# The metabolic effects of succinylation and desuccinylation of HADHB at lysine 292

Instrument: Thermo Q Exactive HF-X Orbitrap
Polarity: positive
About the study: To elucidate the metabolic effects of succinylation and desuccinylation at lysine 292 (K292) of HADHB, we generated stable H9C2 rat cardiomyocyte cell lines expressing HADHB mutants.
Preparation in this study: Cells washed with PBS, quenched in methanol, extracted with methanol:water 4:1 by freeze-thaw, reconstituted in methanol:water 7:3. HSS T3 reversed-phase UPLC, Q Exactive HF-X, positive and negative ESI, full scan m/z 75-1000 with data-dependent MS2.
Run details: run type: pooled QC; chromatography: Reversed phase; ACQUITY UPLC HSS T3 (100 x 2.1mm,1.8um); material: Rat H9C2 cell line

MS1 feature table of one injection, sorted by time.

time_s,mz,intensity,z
111,328.1382,3.5e6,-
111,186.9950,2.3e6,-
111,369.3507,1.2e6,-
111,520.1404,1.0e6,-
111,238.1658,9.1e5,-
111,102.1200,8.7e5,-
111,215.0485,3.5e6,-
111,591.9813,3.5e6,-
111,256.7890,1.9e6,-
111,310.8550,1.3e6,-
111,96.0424,1.0e6,-
111,217.1801,9.1e5,-
111,97.0400,8.0e5,-
111,167.0561,7.3e5,-
112,343.8655,5.6e6,-
112,177.1024,1.9e6,-
112,658.8903,1.2e6,-
112,113.0965,9.3e5,-
112,149.0963,9.3e5,-
112,235.4873,8.5e5,-
113,271.6676,5.2e6,2
113,304.1829,4.1e6,3
113,212.1183,3.6e6,3
113,85.0766,3.0e6,-
113,116.0531,1.0e6,-
113,149.0308,7.0e5,-
113,224.6318,1.8e6,2
113,180.1176,1.5e6,-
113,158.0128,1.2e6,-
113,224.0398,1.1e6,-
113,279.1325,1.0e6,-
113,310.1747,9.6e5,-
113,348.0716,9.0e5,-
114,175.0865,1.6e6,-
114,221.0925,1.5e6,-
114,268.9980,1.3e6,-
114,428.7235,1.2e6,-
114,337.5427,9.2e5,-
114,161.0807,7.7e5,-
114,317.6749,7.3e5,-
